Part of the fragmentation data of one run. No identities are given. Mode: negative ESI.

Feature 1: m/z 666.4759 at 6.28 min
strong (>30%): 126.905 298.738 300.738 366.731
medium (5-30%): 240.832 242.832 252.830 296.731 296.742 332.727 364.725

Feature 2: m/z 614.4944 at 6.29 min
strong (>30%): 126.905 248.755 250.753 296.743 298.739
medium (5-30%): 240.833 284.744 316.744 318.741 328.743
weak (<5%): 238.836

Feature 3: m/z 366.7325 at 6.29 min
strong (>30%): 126.903

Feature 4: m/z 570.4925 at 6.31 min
strong (>30%): 248.755 250.753 252.751 318.743 320.741
medium (5-30%): 238.834 240.832 254.749 316.744
weak (<5%): 242.831 319.746 322.740 568.506

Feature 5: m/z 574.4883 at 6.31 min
strong (>30%): 250.753 252.751 318.743 320.741
medium (5-30%): 240.833 242.830 254.749 322.739 572.502
weak (<5%): 126.905 238.835 248.755 316.745 321.745

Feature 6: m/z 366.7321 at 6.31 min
strong (>30%): 126.905 137.053 305.195

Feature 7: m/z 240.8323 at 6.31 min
strong (>30%): 224.028

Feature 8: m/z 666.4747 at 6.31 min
strong (>30%): 126.906 298.740
medium (5-30%): 240.833 242.831 252.746 286.821 296.743 300.717 300.738 300.758 334.726 366.730
weak (<5%): 288.822 332.727

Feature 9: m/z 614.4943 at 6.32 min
strong (>30%): 126.905 248.756 250.754 296.741 298.740
medium (5-30%): 154.931 236.752 238.833 240.833 316.746 318.741 364.731
weak (<5%): 286.741 594.875

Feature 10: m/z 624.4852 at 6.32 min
strong (>30%): 126.904 252.751 254.749 300.736
medium (5-30%): 242.832 253.756 254.791 256.783 298.740 320.744 322.741 368.726 462.288
weak (<5%): 362.177

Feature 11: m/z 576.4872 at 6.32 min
strong (>30%): 252.751 254.749
medium (5-30%): 126.905 250.753 320.742 322.740
weak (<5%): 240.833 242.831

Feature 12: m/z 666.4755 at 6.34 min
strong (>30%): 126.905 296.742 298.739
medium (5-30%): 240.835 242.831 250.755 252.751 286.823 300.738 318.741 332.724 334.727 366.730 371.815

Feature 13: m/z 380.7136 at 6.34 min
strong (>30%): 126.905
medium (5-30%): 380.715

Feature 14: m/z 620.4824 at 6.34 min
strong (>30%): 126.905 250.754 252.751 298.740
medium (5-30%): 240.832 252.791 254.749 254.790 296.741 300.737 318.744 320.739 322.743
weak (<5%): 242.829

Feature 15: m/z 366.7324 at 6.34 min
strong (>30%): 115.039 126.905 305.195

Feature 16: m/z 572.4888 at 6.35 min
strong (>30%): 250.753 252.751 318.743 320.741
medium (5-30%): 238.834 240.833 242.831 248.755 254.749 316.744 322.739 570.504
weak (<5%): 126.905 319.746

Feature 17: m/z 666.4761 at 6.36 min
strong (>30%): 126.905 296.742 298.740
medium (5-30%): 240.830 250.753 252.752 286.826 288.738 288.816 300.735 332.748 344.725 366.725 368.726

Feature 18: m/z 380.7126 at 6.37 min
strong (>30%): 126.905
medium (5-30%): 380.714

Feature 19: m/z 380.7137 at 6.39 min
strong (>30%): 126.905
medium (5-30%): 380.714

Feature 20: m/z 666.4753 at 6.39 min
strong (>30%): 126.905 296.742 298.740
medium (5-30%): 240.835 250.752 288.814 300.738 320.743 364.735 366.726
weak (<5%): 286.811 296.760 334.723 475.041

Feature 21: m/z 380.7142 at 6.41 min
strong (>30%): 126.905
medium (5-30%): 380.713

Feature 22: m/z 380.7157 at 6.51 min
strong (>30%): 126.905
medium (5-30%): 380.715

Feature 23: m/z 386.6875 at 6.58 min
strong (>30%): 121.065 126.904

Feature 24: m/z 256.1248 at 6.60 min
strong (>30%): 256.128

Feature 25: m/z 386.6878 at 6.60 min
strong (>30%): 126.905

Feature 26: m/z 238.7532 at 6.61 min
strong (>30%): 126.906

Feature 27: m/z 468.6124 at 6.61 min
strong (>30%): 126.904 135.027

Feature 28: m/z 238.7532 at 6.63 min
strong (>30%): 221.066

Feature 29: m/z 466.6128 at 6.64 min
strong (>30%): 126.905 184.080 408.269

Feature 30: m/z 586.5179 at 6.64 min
strong (>30%): 126.905
medium (5-30%): 114.031

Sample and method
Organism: Asparagopsis taxiformis
Acquired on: Bruker timsTOF
Study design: Seasonal survey of the red alga Asparagopsis taxiformis at Mediterranean sites, linking metabolite profiles to season and seawater temperature. Extracts of gametophytes were separated into crude and vacuum liquid chromatography fractions and profiled by LC-MS/MS.
Sampling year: 2021
Material: gametophyte thalli
Extract: crude extract
Time: Summer
Sample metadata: month: 8
Data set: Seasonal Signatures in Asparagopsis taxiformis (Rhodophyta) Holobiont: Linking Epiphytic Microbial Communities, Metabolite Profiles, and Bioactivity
